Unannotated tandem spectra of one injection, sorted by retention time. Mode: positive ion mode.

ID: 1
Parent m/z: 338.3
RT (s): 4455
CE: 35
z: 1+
mass	INTENSITY %
337.9	100
END

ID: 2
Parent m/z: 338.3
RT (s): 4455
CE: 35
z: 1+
mass	INTENSITY %
321.9	100
320.8	65
322.8	20
240.8	13
255.0	8
226.0	6
302.7	6
168.3	5
END

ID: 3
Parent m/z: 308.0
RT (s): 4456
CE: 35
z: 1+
mass	INTENSITY %
290.7	100
278.2	97
289.8	42
100.1	14
END

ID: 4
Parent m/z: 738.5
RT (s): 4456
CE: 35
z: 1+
mass	INTENSITY %
597.0	100
END

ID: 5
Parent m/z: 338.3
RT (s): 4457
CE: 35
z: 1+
mass	INTENSITY %
337.9	100
END

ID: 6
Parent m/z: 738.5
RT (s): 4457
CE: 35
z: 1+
mass	INTENSITY %
597.0	100
END

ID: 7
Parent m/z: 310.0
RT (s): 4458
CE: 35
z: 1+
mass	INTENSITY %
293.8	100
300.3	98
290.8	98
252.1	91
291.8	48
108.9	18
END

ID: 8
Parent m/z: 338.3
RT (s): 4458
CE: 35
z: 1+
mass	INTENSITY %
337.9	100
END

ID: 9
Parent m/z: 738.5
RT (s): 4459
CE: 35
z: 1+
mass	INTENSITY %
597.0	100
END

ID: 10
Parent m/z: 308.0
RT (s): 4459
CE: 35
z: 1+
mass	INTENSITY %
279.7	100
247.9	99
290.9	33
289.8	30
270.8	29
END

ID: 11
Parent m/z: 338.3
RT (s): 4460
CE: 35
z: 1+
mass	INTENSITY %
337.9	100
END

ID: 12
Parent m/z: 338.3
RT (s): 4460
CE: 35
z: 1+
mass	INTENSITY %
322.0	100
322.9	44
304.1	26
298.6	9
168.3	8
268.9	6
320.6	4
226.9	4
163.9	2
END

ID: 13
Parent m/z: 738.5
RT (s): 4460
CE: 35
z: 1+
mass	INTENSITY %
597.0	100
END

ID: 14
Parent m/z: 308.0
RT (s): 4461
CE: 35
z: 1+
mass	INTENSITY %
289.7	100
249.1	16
END

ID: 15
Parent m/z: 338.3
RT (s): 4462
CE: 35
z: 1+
mass	INTENSITY %
337.9	100
END

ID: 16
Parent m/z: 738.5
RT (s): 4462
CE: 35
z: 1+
mass	INTENSITY %
597.0	100
END

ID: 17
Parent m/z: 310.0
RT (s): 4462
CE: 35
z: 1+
mass	INTENSITY %
291.7	100
281.7	86
289.2	41
292.8	25
249.8	11
END

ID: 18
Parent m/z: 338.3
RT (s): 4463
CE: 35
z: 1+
mass	INTENSITY %
337.9	100
END

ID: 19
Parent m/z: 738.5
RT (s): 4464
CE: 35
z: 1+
mass	INTENSITY %
597.0	100
END

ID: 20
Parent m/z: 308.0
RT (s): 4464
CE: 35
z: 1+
mass	INTENSITY %
265.8	100
267.0	20
114.9	14
END

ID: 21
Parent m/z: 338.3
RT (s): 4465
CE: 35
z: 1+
mass	INTENSITY %
337.9	100
END

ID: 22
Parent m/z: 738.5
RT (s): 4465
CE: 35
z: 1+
mass	INTENSITY %
597.0	100
END

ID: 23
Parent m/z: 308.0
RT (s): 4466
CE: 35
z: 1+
mass	INTENSITY %
291.1	100
265.8	69
279.8	34
281.8	33
289.9	17
300.9	13
END

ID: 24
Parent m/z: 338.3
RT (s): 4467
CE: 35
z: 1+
mass	INTENSITY %
337.9	100
END

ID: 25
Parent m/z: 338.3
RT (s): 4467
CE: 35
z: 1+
mass	INTENSITY %
322.1	100
321.5	28
294.9	15
152.8	13
323.1	11
213.0	10
169.9	8
298.8	7
303.5	6
240.8	4
254.9	4
268.8	3
320.5	2
END

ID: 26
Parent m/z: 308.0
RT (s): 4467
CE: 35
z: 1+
mass	INTENSITY %
279.7	100
289.9	27
287.7	10
289.3	9
END

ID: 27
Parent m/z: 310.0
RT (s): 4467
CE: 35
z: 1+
mass	INTENSITY %
267.8	100
291.8	58
251.8	54
END

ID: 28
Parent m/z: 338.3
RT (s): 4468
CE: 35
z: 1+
mass	INTENSITY %
337.8	100
END

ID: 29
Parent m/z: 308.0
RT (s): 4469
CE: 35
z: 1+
mass	INTENSITY %
289.9	100
260.3	74
253.9	58
279.8	54
266.8	30
290.7	10
END

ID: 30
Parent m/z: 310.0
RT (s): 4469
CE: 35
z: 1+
mass	INTENSITY %
291.9	100
245.8	31
177.8	18
273.8	11
293.2	9
282.0	7
169.0	6
END

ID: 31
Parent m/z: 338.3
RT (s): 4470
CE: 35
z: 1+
mass	INTENSITY %
337.9	100
END

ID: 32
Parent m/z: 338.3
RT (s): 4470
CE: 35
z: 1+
mass	INTENSITY %
321.9	100
323.0	88
320.6	31
327.3	17
302.8	13
304.0	11
226.9	7
269.0	6
310.6	4
305.0	4
212.9	3
END

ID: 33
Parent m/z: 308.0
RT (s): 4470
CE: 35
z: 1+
mass	INTENSITY %
289.7	100
161.9	46
266.8	32
265.8	30
END

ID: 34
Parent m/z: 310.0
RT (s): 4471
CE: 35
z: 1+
mass	INTENSITY %
292.8	100
286.8	85
267.7	41
251.7	40
249.8	33
289.7	22
END

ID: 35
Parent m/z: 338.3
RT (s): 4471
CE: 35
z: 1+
mass	INTENSITY %
337.9	100
END

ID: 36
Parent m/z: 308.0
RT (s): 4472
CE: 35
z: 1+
mass	INTENSITY %
291.0	100
278.9	54
228.9	19
END

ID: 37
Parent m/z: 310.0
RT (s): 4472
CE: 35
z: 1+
mass	INTENSITY %
293.1	100
282.7	85
269.0	76
END

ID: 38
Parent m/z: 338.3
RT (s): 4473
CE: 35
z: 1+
mass	INTENSITY %
337.9	100
END

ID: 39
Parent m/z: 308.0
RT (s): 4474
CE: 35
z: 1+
mass	INTENSITY %
291.0	100
290.2	68
287.1	41
279.8	33
284.3	22
END

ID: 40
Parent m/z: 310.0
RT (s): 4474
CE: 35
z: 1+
mass	INTENSITY %
291.8	100
267.7	89
281.3	84
292.7	62
266.0	27
143.9	26
231.9	25
END

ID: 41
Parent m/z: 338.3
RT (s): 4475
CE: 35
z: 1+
mass	INTENSITY %
337.9	100
END

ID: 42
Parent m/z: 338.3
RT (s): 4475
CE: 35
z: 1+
mass	INTENSITY %
321.9	100
322.9	39
268.8	27
320.8	24
198.9	17
278.3	9
148.6	6
260.8	5
253.6	4
226.0	3
302.9	2
291.6	2
END

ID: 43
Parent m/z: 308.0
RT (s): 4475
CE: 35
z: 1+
mass	INTENSITY %
290.9	100
279.9	67
290.1	51
298.8	36
280.7	26
END

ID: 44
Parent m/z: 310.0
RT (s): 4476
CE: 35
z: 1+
mass	INTENSITY %
267.8	100
307.7	45
END

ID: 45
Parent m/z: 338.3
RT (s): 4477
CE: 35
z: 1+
mass	INTENSITY %
337.9	100
END

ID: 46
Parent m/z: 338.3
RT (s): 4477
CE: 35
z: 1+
mass	INTENSITY %
320.7	100
321.9	95
274.9	15
303.0	12
178.8	8
323.1	7
226.0	3
317.9	2
304.1	2
END

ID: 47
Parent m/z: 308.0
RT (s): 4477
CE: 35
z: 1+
mass	INTENSITY %
290.7	100
289.7	17
245.9	9
END

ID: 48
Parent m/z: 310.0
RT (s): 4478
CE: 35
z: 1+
mass	INTENSITY %
268.8	100
291.7	42
301.3	34
292.9	29
139.8	8
306.9	8
END

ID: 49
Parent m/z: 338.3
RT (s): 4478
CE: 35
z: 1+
mass	INTENSITY %
337.9	100
END

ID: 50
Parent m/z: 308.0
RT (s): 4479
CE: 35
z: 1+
mass	INTENSITY %
289.2	100
268.8	16
END

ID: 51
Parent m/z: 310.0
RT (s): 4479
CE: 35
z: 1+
mass	INTENSITY %
291.9	100
273.7	33
249.8	23
281.8	17
268.7	14
267.7	12
END

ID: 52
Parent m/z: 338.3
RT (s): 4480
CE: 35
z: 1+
mass	INTENSITY %
337.8	100
338.8	2
END

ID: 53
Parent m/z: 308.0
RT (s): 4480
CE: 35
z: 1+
mass	INTENSITY %
265.8	100
248.9	66
279.8	53
278.7	25
267.0	20
280.8	9
END

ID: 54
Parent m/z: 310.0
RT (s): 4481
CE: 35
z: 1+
mass	INTENSITY %
291.9	100
289.8	90
292.8	88
252.8	67
300.2	19
279.8	6
END

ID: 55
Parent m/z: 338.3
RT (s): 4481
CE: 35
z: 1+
mass	INTENSITY %
321.7	100
320.7	69
322.8	51
100.8	17
278.7	17
280.9	11
184.5	10
292.2	7
212.8	6
152.7	6
239.8	6
254.9	5
302.7	5
299.0	5
319.8	4
304.1	4
110.7	3
318.7	3
END

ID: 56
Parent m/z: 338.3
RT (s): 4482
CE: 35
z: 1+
mass	INTENSITY %
337.9	100
END

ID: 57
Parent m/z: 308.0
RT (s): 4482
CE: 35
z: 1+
mass	INTENSITY %
279.7	100
265.9	55
281.8	18
END

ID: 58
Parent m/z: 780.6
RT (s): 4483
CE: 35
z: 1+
mass	INTENSITY %
780.9	100
501.9	8
END

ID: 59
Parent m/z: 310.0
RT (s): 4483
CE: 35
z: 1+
mass	INTENSITY %
291.8	100
307.9	82
281.8	57
249.9	33
264.1	15
END

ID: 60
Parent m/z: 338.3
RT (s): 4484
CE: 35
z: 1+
mass	INTENSITY %
337.9	100
END

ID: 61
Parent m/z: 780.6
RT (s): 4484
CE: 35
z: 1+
mass	INTENSITY %
780.0	100
781.0	4
END

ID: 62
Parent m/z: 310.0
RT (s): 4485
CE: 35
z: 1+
mass	INTENSITY %
291.8	100
288.8	42
301.3	20
END

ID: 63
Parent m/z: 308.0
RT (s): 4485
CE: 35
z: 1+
mass	INTENSITY %
279.2	100
213.8	79
281.8	53
END

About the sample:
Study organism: Solanum lycopersicum
Instrument: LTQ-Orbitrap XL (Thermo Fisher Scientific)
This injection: organism: Solanum lycopersicum; dev stage: stage 4 fruit; tissue: fruit; cultivar: Micro-Tom; ecotype: Micro-Tom
Dataset: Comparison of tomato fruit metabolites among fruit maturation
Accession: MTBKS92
